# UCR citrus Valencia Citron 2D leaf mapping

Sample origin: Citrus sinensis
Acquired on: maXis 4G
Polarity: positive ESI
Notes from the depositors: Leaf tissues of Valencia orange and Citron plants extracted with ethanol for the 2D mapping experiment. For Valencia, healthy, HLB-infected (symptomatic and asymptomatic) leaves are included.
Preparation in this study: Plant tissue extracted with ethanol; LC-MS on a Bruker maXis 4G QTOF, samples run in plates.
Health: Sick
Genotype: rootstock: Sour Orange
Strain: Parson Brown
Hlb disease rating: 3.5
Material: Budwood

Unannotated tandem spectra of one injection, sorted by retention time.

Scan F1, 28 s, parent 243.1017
98.999 75
131.050 211
154.941 72
158.997 112
159.040 157
164.982 78
169.988 181
173.051 87
175.034 205
185.061 160
187.073 130
189.054 486
190.054 87
199.998 136
201.054 245
206.937 91
214.934 178
214.981 85
222.924 81
223.938 103
232.063 75
243.104 999

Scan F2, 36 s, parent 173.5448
84.972 68
97.026 52
113.020 54
116.993 52
119.017 135
132.044 48
148.049 45
149.943 59
150.015 83
156.965 59
161.013 60
162.036 157
163.206 48
170.041 51
171.041 999
172.042 75

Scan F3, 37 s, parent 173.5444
132.002 52
137.036 48
138.948 43
145.954 42
161.013 82
162.037 262
171.042 999
172.042 46

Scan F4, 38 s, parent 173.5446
128.020 63
132.003 45
162.036 205
163.037 42
171.042 999

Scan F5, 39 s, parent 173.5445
98.973 66
132.000 42
132.036 44
137.026 126
139.003 44
145.036 54
146.996 44
150.009 162
151.062 66
158.989 58
161.035 48
162.053 72
170.043 48
171.040 999

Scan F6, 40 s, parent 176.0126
78.999 215
84.963 215
106.992 176
125.990 176
129.022 215
130.005 176
132.009 333
150.011 313
153.980 294
156.960 636
157.047 215
158.001 999
158.952 147
158.969 626
163.025 176
168.010 284
170.958 186
173.037 323
173.968 245
174.063 333
176.009 646

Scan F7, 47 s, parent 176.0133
86.988 266
92.949 213
106.991 666
114.964 320
125.003 333
133.927 186
134.942 320
134.960 386
139.005 280
145.028 186
145.944 440
149.009 333
153.003 453
156.963 999
158.006 613
159.005 280
159.970 266
166.988 360
170.930 253
172.965 306
176.014 999

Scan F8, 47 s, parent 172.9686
84.959 310
125.986 300
127.067 95
130.988 120
132.003 165
134.994 105
137.033 125
143.997 579
147.033 150
148.977 90
149.987 125
150.013 999
151.008 95
151.020 125
153.963 120
160.076 120
161.047 145
162.006 285
170.045 245

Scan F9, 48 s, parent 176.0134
96.988 459
106.996 440
116.975 420
118.936 360
138.953 240
156.962 999
158.003 939
166.990 699
169.044 459
171.942 459

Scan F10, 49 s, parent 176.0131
130.097 330
137.134 153
138.954 153
140.004 137
145.055 242
151.935 145
152.952 97
158.001 999
165.201 185
173.025 153
176.015 508

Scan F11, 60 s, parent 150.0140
80.994 95
84.961 54
88.014 146
102.970 112
106.089 51
126.999 88
132.001 85
133.042 105
134.935 44
146.030 170
150.014 999

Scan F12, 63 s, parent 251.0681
85.027 100
90.056 96
149.026 201
170.962 79
198.927 83
214.955 109
216.933 109
219.024 153
221.056 96
229.023 148
229.089 96
229.991 87
230.074 179
234.952 515
235.014 192
236.022 96
237.024 87
238.807 92
238.917 83
246.950 83
247.109 140
251.071 999

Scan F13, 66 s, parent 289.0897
140.019 139
176.045 122
187.047 114
209.956 173
211.060 105
225.042 143
229.083 185
230.985 122
236.956 105
243.050 455
248.047 131
248.997 114
251.068 649
267.006 177
267.061 152
269.071 160
275.079 105
276.079 270
279.077 143
285.010 131
287.100 181
289.093 999

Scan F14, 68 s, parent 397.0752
105.033 185
121.065 351
127.036 135
141.069 69
162.056 69
168.037 69
177.012 98
190.054 74
191.071 82
227.039 95
234.073 79
239.005 95
239.025 145
257.035 87
262.040 82
265.045 82
275.100 85
362.016 85
371.034 140
372.033 87
389.043 114
397.081 999

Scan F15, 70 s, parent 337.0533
83.048 6
105.033 19
128.048 5
131.090 5
139.003 5
145.044 7
163.147 6
173.044 6
189.034 6
199.076 6
201.052 9
205.022 6
208.112 6
208.976 6
221.136 6
243.093 6
252.100 5
319.046 16
321.148 7
337.052 999

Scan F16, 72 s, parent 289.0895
84.085 87
107.051 63
121.061 68
139.832 95
187.031 68
194.030 89
198.828 79
226.032 66
227.081 89
228.894 60
229.084 305
236.072 131
243.047 231
243.103 100
244.076 66
246.892 82
251.067 155
266.071 87
269.078 66
278.992 71
285.012 116
289.090 999

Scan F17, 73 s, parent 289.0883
110.979 97
111.044 81
144.996 87
152.037 87
169.052 91
175.050 118
175.143 85
185.165 75
199.053 87
207.044 75
211.015 91
229.083 214
242.016 100
243.047 136
243.110 145
245.121 72
251.060 87
260.111 97
269.068 69
271.070 78
285.020 205
289.091 999

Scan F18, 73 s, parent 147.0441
84.962 103
97.991 70
119.019 121
119.046 393
128.075 73
129.063 103
129.140 162
130.007 375
136.056 110
147.042 999

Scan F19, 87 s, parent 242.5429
107.048 526
116.985 206
123.038 162
129.046 149
131.048 315
150.957 127
155.012 145
160.048 136
161.081 127
163.026 180
167.023 153
167.070 140
172.030 153
177.053 605
185.060 145
189.058 999
200.033 140
201.053 188
201.995 131
230.046 548
239.032 250
239.053 600

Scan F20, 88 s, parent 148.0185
78.998 799
107.084 289
123.964 466
127.003 710
130.007 555
130.972 666
135.031 466
138.043 533
148.020 999

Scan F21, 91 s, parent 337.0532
105.038 21
120.081 14
151.054 14
176.067 28
177.057 40
186.088 15
205.071 14
206.007 14
207.064 19
210.974 14
215.015 30
215.069 15
227.054 14
236.033 15
237.949 17
247.018 19
249.133 15
254.023 13
259.081 20
272.063 15
335.158 15
337.053 999

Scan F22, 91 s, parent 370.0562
105.034 45
117.034 72
134.033 43
145.028 173
149.059 89
171.139 55
177.053 999
215.021 43
248.994 57
249.098 42
257.028 52
267.006 76
307.007 56
327.141 47

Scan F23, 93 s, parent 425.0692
97.101 30
127.043 32
137.059 49
145.021 36
171.154 38
177.059 76
197.072 30
201.018 30
205.066 29
225.075 44
241.150 36
265.057 30
271.036 34
290.151 32
298.091 84
338.945 30
343.112 32
351.058 36
407.176 30
415.251 40
423.165 118
425.069 999

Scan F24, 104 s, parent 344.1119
121.100 874
125.056 500
150.968 318
181.051 999
183.111 409
189.139 409
200.068 295
202.027 375
209.034 352
228.052 295
243.174 545
247.020 477
259.098 295
263.044 397
266.079 454
294.059 340
298.075 375
303.079 307
306.103 465
313.096 318
323.063 340
344.108 829

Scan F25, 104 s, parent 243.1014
86.095 129
110.977 114
129.047 125
131.051 337
139.033 114
156.974 91
158.996 91
175.020 83
177.039 95
187.045 98
189.052 632
198.974 98
199.047 155
201.006 98
201.052 242
202.086 83
204.072 106
207.064 216
221.074 91
231.087 212
233.087 125
243.101 999

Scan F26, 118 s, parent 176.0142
85.993 421
89.040 579
91.043 368
91.056 381
120.080 263
129.043 381
132.027 315
134.103 447
142.038 959
145.030 999
146.032 473
152.035 394
155.031 329
156.963 368
160.054 263
163.021 289
164.029 381
166.031 592
172.035 342
173.039 959
173.986 447
176.017 434

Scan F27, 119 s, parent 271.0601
120.081 999
144.082 61
162.088 77
166.085 286
172.073 203
188.069 154
196.065 70
202.048 63
202.087 417
206.079 198
220.066 134
222.045 74
224.102 67
230.080 80
237.061 133
238.071 138
240.051 309
246.046 126
249.065 54
256.128 168
264.055 219
271.061 437

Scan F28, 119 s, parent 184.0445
88.076 99
97.968 238
98.970 99
113.966 234
120.082 77
131.981 198
133.041 95
133.977 121
134.977 95
137.004 95
141.962 282
149.982 80
152.033 157
154.946 99
159.968 999
161.034 102
162.093 80
170.041 113
174.987 172
175.056 132
177.979 150
179.049 201

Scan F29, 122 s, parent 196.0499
115.032 157
124.051 144
131.053 192
133.043 157
135.023 198
135.082 506
145.077 192
147.043 171
149.060 239
158.027 178
161.036 164
163.075 999
167.071 178
170.029 226
170.055 212
172.008 185
174.968 445
177.044 192
179.046 198
183.077 171
193.058 246
194.055 185

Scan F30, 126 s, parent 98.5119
77.999 567
86.008 343
87.001 879
88.022 432
95.010 164
96.009 999

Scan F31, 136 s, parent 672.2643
145.030 90
147.043 67
175.038 293
177.056 370
179.074 75
205.048 67
207.065 999
208.071 83
209.073 63
219.100 118
325.109 81
339.112 118
347.074 283
351.114 94
369.117 150
373.131 57
411.196 70
413.086 58
510.146 62
624.246 71
654.261 125
672.264 261

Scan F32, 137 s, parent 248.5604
124.993 53
143.002 250
151.040 999
152.040 114
161.015 100
177.007 41
179.022 169
185.015 104
203.021 380
221.034 320
237.051 410
238.052 55
239.051 45
245.033 53
246.057 264

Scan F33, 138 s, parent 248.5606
98.977 59
109.098 66
124.994 125
135.118 55
143.004 184
151.038 999
152.043 121
161.015 182
164.999 57
171.026 66
176.985 53
181.050 78
185.009 51
203.025 368
221.031 315
223.038 72
227.058 55
228.056 63
228.102 91
237.050 305
238.073 61
246.056 451

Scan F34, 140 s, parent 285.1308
115.043 18
124.990 30
130.031 19
162.033 14
171.032 15
181.051 193
194.025 18
203.024 25
207.131 24
216.057 20
227.089 33
240.094 17
243.029 14
243.057 16
252.058 187
252.760 14
261.035 32
261.065 199
262.046 15
262.946 14
273.073 26
285.131 999

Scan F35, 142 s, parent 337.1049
105.035 48
120.079 57
144.983 51
159.002 48
161.013 127
161.061 75
177.052 100
195.014 45
207.068 44
218.059 47
219.023 58
240.976 40
246.728 64
250.054 40
285.103 40
287.057 197
288.064 42
295.115 41
317.057 65
326.063 42
335.044 51
337.106 999

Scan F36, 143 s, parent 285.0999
138.029 114
142.967 114
157.048 145
159.118 104
161.057 176
185.050 166
195.019 173
201.020 104
201.067 138
211.118 114
213.074 121
219.021 180
227.066 114
229.125 135
233.077 373
234.081 114
242.085 999
251.088 321
253.293 135
256.754 111
264.281 111
285.100 643

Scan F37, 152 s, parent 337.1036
153.018 169
161.006 77
175.036 83
184.831 55
197.830 53
201.055 60
207.064 71
219.027 62
231.064 48
237.029 88
269.039 60
273.080 284
276.055 93
276.910 59
278.966 48
291.030 48
319.080 188
325.102 65
328.059 57
328.089 346
329.037 65
337.105 999

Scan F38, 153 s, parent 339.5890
94.058 168
98.976 135
116.063 135
146.995 165
147.044 204
153.019 508
161.013 168
179.066 99
182.994 99
201.005 162
213.003 105
219.016 109
237.033 96
273.080 999
274.082 158
277.002 96
289.053 109
302.065 112
319.075 547
328.081 748
329.034 208
329.095 244

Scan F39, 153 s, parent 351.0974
143.002 52
147.045 113
153.018 283
203.023 69
219.018 114
237.026 79
273.075 774
274.078 79
310.069 89
319.077 302
328.081 999
329.086 103
347.042 52

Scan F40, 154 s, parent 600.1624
85.028 265
129.054 75
147.044 83
147.065 72
153.019 417
207.001 78
207.064 114
219.019 100
249.114 82
273.075 999
274.078 212
310.071 133
329.035 170
331.096 226
347.045 296
365.056 376
366.062 203
386.076 110
446.105 718
447.105 73
464.124 112
600.163 741

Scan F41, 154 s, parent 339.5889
117.074 117
137.058 191
147.046 200
149.011 108
153.019 166
161.057 108
202.074 175
217.045 179
218.069 137
219.017 162
226.957 154
237.010 142
264.057 117
272.068 154
273.078 999
277.064 112
306.101 187
310.063 121
313.062 125
318.097 125
319.082 558
328.081 728

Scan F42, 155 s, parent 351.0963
85.027 49
127.038 63
143.002 48
145.054 47
147.045 139
153.018 239
158.999 40
219.017 95
237.027 126
273.076 595
274.080 108
310.072 60
319.078 221
328.081 999
329.083 49
347.043 60
349.145 65

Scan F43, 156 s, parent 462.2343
83.087 163
98.101 159
136.077 825
137.054 137
137.078 155
175.034 244
193.093 163
200.103 200
205.062 252
221.093 163
298.044 133
320.159 218
324.080 159
335.177 285
343.079 233
364.100 155
375.073 137
391.194 407
409.086 130
434.236 433
459.177 141
462.229 999

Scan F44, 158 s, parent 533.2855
175.041 242
177.052 60
179.074 47
205.137 44
207.033 53
207.065 999
208.071 75
369.120 213
533.288 501

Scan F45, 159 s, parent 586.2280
147.044 174
162.068 99
175.039 342
176.045 86
199.036 254
200.107 104
205.051 95
207.061 240
216.973 88
218.117 470
228.102 112
231.023 88
233.029 106
246.108 93
271.060 152
273.074 119
329.106 88
380.172 997
381.170 262
409.067 174
422.969 115
586.228 999

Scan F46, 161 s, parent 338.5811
133.030 102
133.100 94
144.981 132
162.064 113
177.001 117
177.054 313
192.084 98
201.012 155
207.071 136
260.057 102
271.006 132
271.059 999
272.058 102
290.057 109
293.090 128
303.014 173
309.065 132
314.086 113
316.103 249
318.072 245
327.074 215
331.144 155

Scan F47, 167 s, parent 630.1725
85.028 64
129.054 119
153.019 195
177.052 111
301.073 48
303.087 999
304.090 173
325.073 43
331.097 49
341.029 53
359.043 66
377.054 148
395.064 107
431.133 49
449.142 148
450.148 43
465.139 169
476.117 283
477.123 80
611.196 114
630.171 615

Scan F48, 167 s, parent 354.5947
91.049 89
110.973 111
117.035 96
143.004 166
153.020 139
177.057 370
179.036 92
180.074 133
201.055 894
219.021 188
234.066 148
237.028 114
251.019 133
261.054 148
282.998 102
303.083 419
305.092 92
325.077 228
326.018 102
326.086 96
334.083 422
343.084 999

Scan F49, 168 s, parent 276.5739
98.974 70
116.984 52
119.050 198
124.991 104
143.002 174
147.044 281
158.995 73
161.012 176
175.038 529
177.008 142
179.024 59
185.012 102
203.023 269
207.064 999
208.071 105
213.039 183
221.033 247
222.048 510
231.052 148
256.062 444
263.047 51
265.067 268

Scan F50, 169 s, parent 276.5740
119.049 139
143.001 160
147.043 251
161.013 75
175.039 601
179.021 68
179.070 61
185.008 88
195.019 59
201.042 94
203.024 187
204.032 78
207.065 999
208.071 92
221.032 252
222.049 457
231.055 241
234.953 94
252.961 82
256.060 520
263.042 139
265.066 341

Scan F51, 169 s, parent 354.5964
163.143 180
167.072 124
175.042 137
177.054 201
201.061 129
207.038 133
207.064 137
220.994 167
237.030 433
251.045 141
261.026 176
286.051 287
290.014 154
301.072 999
303.080 249
304.888 150
325.073 352
333.046 146
334.079 287
334.750 137
343.088 416
344.087 244

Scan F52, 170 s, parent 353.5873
137.836 215
152.982 215
157.106 244
167.067 237
185.016 281
206.011 281
216.996 207
237.026 518
238.047 192
240.113 370
247.055 222
257.052 207
258.063 192
263.007 192
278.029 244
279.045 192
286.035 289
301.069 999
302.078 318
306.116 237
310.285 207
334.832 259

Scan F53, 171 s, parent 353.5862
125.121 360
163.038 430
195.053 349
201.058 488
207.066 441
208.066 477
219.011 395
234.063 325
253.077 453
277.093 546
280.066 337
281.034 453
281.073 407
287.072 534
301.072 813
331.058 616
333.071 732
334.085 627
337.112 999
338.110 384
342.079 581
343.084 581

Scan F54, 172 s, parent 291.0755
126.047 59
140.002 190
158.011 175
176.024 195
186.006 113
200.044 59
204.012 147
206.072 72
216.085 88
222.028 999
223.012 64
229.083 149
237.093 104
240.033 95
245.064 64
250.062 90
251.067 73
261.003 61
265.078 86
266.096 88
276.040 73
279.101 113

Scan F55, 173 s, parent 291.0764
79.047 89
140.001 113
141.039 89
158.011 261
166.072 89
176.021 100
186.007 237
200.037 159
202.013 108
202.055 124
204.018 425
217.042 94
222.027 999
226.237 100
233.051 92
233.090 108
240.039 337
251.067 269
258.074 102
265.076 207
265.859 113
271.829 94

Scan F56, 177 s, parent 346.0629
81.032 278
98.973 321
165.958 278
173.136 278
175.026 261
181.049 278
182.998 408
194.909 278
205.946 261
219.027 695
231.013 356
261.037 295
264.208 269
267.100 339
286.037 269
301.067 304
315.066 408
324.061 513
326.093 269
332.049 434
344.102 400
346.067 999

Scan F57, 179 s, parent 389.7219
86.096 125
130.065 79
159.091 49
194.127 53
207.063 36
237.137 68
254.161 29
273.065 29
298.162 33
333.173 29
336.081 37
340.204 161
340.705 66
341.203 47
351.207 58
354.204 105
354.706 47
367.089 69
375.724 214
376.098 36
376.223 65
389.722 999

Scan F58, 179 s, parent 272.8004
91.053 75
105.046 80
107.047 78
124.995 83
130.064 921
131.064 158
144.974 75
176.041 115
183.063 146
206.084 88
208.083 83
210.081 100
219.092 110
234.959 183
238.110 98
241.081 78
250.122 75
251.105 83
252.959 178
256.127 115
271.152 78
272.801 999

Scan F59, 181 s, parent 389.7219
141.105 115
144.038 121
168.074 102
175.039 112
201.006 136
201.069 102
207.068 323
219.006 115
243.162 118
265.082 105
277.072 121
293.078 127
297.195 115
302.133 124
336.161 109
351.233 161
354.215 174
354.714 112
364.902 96
369.106 133
375.716 236
389.720 999

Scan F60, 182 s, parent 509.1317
119.048 123
175.042 142
177.055 104
177.076 99
189.109 97
191.081 254
195.016 121
207.064 396
256.892 85
263.137 83
267.009 91
307.126 182
350.131 89
395.063 108
427.209 106
451.168 89
469.217 102
473.222 102
494.176 999
495.184 332
507.175 135
509.132 296
